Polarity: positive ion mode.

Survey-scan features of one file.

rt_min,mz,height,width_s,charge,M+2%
7.09,163.042,8.3e0,6,-,-
7.09,188.983,7.7e0,6,-,-
7.09,244.894,7.1e0,6,-,-
7.09,153.127,6.1e0,6,-,-
7.09,109.515,6.1e0,12,-,-
7.09,100.894,6.1e0,8,-,-
7.09,106.909,4.1e0,10,-,-
7.11,116.974,1.9e1,10,-,-
7.11,243.887,1.5e1,8,-,-
7.11,149.939,1.4e1,7,-,-
7.11,190.924,1.2e1,13,-,-
7.11,108.906,4.1e0,8,-,-
7.12,259.903,1.0e1,9,-,-
7.12,409.786,7.3e0,9,-,-
7.14,112.958,1.4e1,11,-,-
7.14,144.964,1.1e1,11,-,-
7.14,108.020,4.8e0,7,-,-
7.16,252.858,1.9e1,11,-,-
7.16,251.864,4.9e0,7,-,-
7.18,113.942,1.6e1,6,-,-
7.18,304.871,1.6e1,8,-,-
7.18,339.826,1.0e1,13,-,-
7.18,446.762,1.0e1,9,-,-
7.18,121.961,9.1e0,9,-,-
7.18,333.822,8.5e0,7,-,-
7.19,300.872,2.4e1,9,-,-
7.19,291.903,1.0e1,9,-,-
7.21,257.847,1.4e1,6,-,-
7.21,283.857,1.3e1,6,-,-
7.21,444.777,1.0e1,4,-,-
7.21,179.074,7.1e0,6,-,-
7.21,473.732,5.1e0,6,-,-
7.21,605.650,3.0e0,9,-,-
7.23,267.902,2.9e1,21,-,-
7.24,302.872,2.3e1,12,-,-
7.24,261.860,1.7e1,14,-,-
7.24,443.784,1.1e1,13,-,-
7.24,114.019,1.0e1,8,-,-
7.24,100.235,9.4e0,11,-,-
7.24,432.769,7.1e0,7,-,-
7.26,179.998,1.4e1,8,-,-
7.26,459.809,1.3e1,8,-,-
7.26,100.436,1.0e1,8,-,-
7.26,347.910,6.1e0,10,-,-
7.26,479.124,6.1e0,6,-,-
7.28,181.926,1.8e1,16,-,-
7.28,109.513,7.1e0,9,-,-
7.29,133.976,2.6e1,21,-,-
7.29,266.891,1.9e1,9,-,-
7.29,243.885,1.3e1,8,-,-
7.29,174.961,7.1e0,11,-,-
7.29,105.964,4.1e0,16,-,-
7.29,388.779,3.9e0,20,-,-
7.31,149.934,1.4e1,9,-,-
7.31,130.969,1.3e1,12,-,-
7.31,101.076,8.1e0,9,-,-
7.31,478.837,4.1e0,6,-,-
7.33,165.988,1.4e1,13,-,-
7.35,161.975,1.3e1,10,-,-
7.35,100.332,7.9e0,9,-,-
7.35,100.278,5.6e0,14,-,-
7.36,298.863,1.9e1,6,-,-
7.36,264.235,1.7e1,7,-,-
7.36,155.971,1.5e1,13,-,-
7.36,110.949,9.9e0,9,-,-
7.36,408.775,5.1e0,7,-,-
7.36,100.671,3.0e0,11,-,-
7.38,109.971,2.5e1,49,-,-
7.38,124.963,2.2e1,61,-,-
7.38,116.969,2.1e1,9,-,-
7.38,436.773,5.1e0,8,-,-
7.40,187.929,3.1e1,34,-,-
7.41,156.996,2.3e1,16,-,-
7.43,130.969,1.3e1,7,-,-
7.43,185.988,1.2e1,11,-,-
7.43,208.939,9.1e0,6,-,-
7.45,313.904,2.0e1,6,-,-
7.45,250.869,1.5e1,17,-,-
7.45,195.998,9.1e0,8,-,-
7.45,405.756,9.1e0,8,-,-
7.45,220.443,4.1e0,6,-,-
7.46,267.895,2.2e1,7,-,-
7.46,161.972,1.8e1,10,-,-
7.46,335.841,1.0e1,6,-,-
7.46,254.861,8.1e0,8,-,-
7.50,185.924,2.3e1,15,-,-
7.50,114.953,1.7e1,8,-,-
7.50,102.964,1.4e1,11,-,-
7.50,130.010,8.5e0,7,-,-
7.50,477.132,8.1e0,3,-,-
7.50,121.961,7.1e0,11,-,-
7.50,108.024,6.1e0,22,-,-
7.52,459.807,1.1e1,7,-,-
7.52,187.990,6.2e0,8,-,-
7.53,261.858,1.7e1,8,-,-
7.53,155.964,1.1e1,10,-,-
7.53,171.155,8.1e0,5,-,-
7.53,102.130,6.1e0,10,-,-
7.53,100.064,4.1e0,7,-,-
7.55,102.509,2.7e1,30,-,-
